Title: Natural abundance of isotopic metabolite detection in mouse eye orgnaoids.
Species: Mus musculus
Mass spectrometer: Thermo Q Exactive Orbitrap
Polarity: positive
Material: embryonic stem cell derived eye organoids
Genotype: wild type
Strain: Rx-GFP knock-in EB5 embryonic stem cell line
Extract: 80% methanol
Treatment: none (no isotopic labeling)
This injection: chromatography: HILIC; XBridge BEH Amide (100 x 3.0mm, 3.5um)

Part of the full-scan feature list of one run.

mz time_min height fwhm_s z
135.9770 10.05 1.4e6 24 -
464.9516 10.05 1.0e6 10 -
284.9720 10.08 2.4e7 24 1
105.0422 10.08 2.0e7 8 -
246.0322 10.08 9.8e6 15 1
134.0187 10.08 2.0e6 39 -
387.0718 10.08 1.4e6 10 -
299.9828 10.08 1.1e6 26 -
314.9823 10.08 1.1e6 19 -
508.0147 10.08 1.1e6 10 -
328.0349 10.10 1.1e7 13 1
366.9746 10.10 8.9e6 24 1
410.0378 10.10 5.2e6 15 1
448.9778 10.10 5.1e6 24 1
492.0410 10.10 3.3e6 13 1
574.0434 10.10 2.0e6 13 1
656.0460 10.10 1.3e6 15 1
343.0457 10.10 9.6e5 13 -
738.0485 10.10 8.5e5 15 -
64.0159 10.18 5.0e7 10 -
135.0027 10.18 1.4e7 144 1
299.0085 10.18 4.3e6 144 -
217.0057 10.18 2.7e6 142 1
612.9826 10.18 1.6e6 23 -
308.0906 10.18 1.1e6 26 -
176.0293 10.18 1.1e6 49 -
694.9850 10.18 9.4e5 23 1
146.0187 10.21 2.0e7 13 -
530.9810 10.21 2.5e6 23 -
162.0499 10.24 1.5e6 199 -
94.0450 10.24 1.4e6 52 -
226.0448 10.24 1.1e6 7 -
244.9537 10.24 1.1e6 67 -
182.0811 10.24 9.5e5 8 -
366.0117 10.29 2.6e6 24 1
225.9909 10.29 1.1e6 13 -
120.0031 10.32 1.3e7 28 1
284.0090 10.32 8.1e6 24 -
210.0169 10.32 3.9e6 16 1
202.0060 10.32 2.8e6 26 1
166.0532 10.32 2.7e6 16 1
448.0147 10.32 2.2e6 21 1
530.0179 10.32 1.7e6 21 1
612.0195 10.32 1.1e6 19 1
374.0226 10.32 1.0e6 16 -
188.0349 10.32 8.6e5 18 -
292.0197 10.35 1.4e6 16 -
105.0422 10.37 3.4e7 21 -
330.0725 10.37 1.6e6 26 1
352.0542 10.37 1.5e6 28 1
374.0362 10.40 1.4e6 26 1
624.0195 10.40 9.2e5 16 1
192.0241 10.43 1.4e7 13 1
214.0060 10.43 1.1e7 13 1
296.0089 10.43 6.3e6 13 1
148.0603 10.43 4.8e6 11 1
378.0116 10.43 2.9e6 15 1
130.0498 10.43 2.0e6 19 -
542.0180 10.43 1.5e6 16 1
207.9981 10.43 8.4e5 13 -
460.0149 10.46 1.9e6 15 1
64.0159 10.51 7.8e7 28 -
176.0657 10.51 3.6e6 62 1
147.0763 10.51 2.8e6 23 1
138.0128 10.51 1.7e6 144 -
355.0457 10.51 1.7e6 21 1
106.0455 10.51 1.5e6 249 -
104.9923 10.54 9.8e7 36 -
191.0400 10.54 6.5e6 21 1
273.0431 10.54 1.9e6 21 1
258.0688 10.54 9.8e5 44 -
123.0552 10.56 7.8e6 31 -
437.0488 10.56 9.0e5 23 1
150.0137 10.65 2.0e7 21 1
314.0194 10.65 6.9e6 23 1
178.0085 10.65 1.7e6 15 -
199.9904 10.65 1.2e6 15 -
106.0498 10.65 1.1e6 13 -
281.9932 10.65 8.3e5 15 -
105.0423 10.67 2.9e7 10 -
232.0166 10.67 5.3e6 21 1
396.0222 10.67 3.1e6 23 1
478.0253 10.67 2.5e6 21 1
560.0279 10.67 1.8e6 21 1
642.0305 10.67 1.2e6 23 1
165.9875 10.67 1.1e6 20 -
724.0326 10.67 9.3e5 20 1
177.0246 10.67 8.5e5 20 -
280.0917 10.73 9.4e6 24 1
362.0945 10.73 3.0e6 24 1
378.0683 10.73 1.3e6 26 -
296.0655 10.75 7.2e6 28 1
258.1099 10.75 1.7e6 24 1
381.0113 10.75 1.5e6 160 -
104.1070 10.81 6.4e6 26 1
178.0586 10.83 1.6e6 47 -
268.9866 10.83 1.2e6 55 -
238.0448 10.83 1.1e6 21 -
186.9876 10.86 9.7e5 45 -
260.0269 10.86 9.5e5 21 -
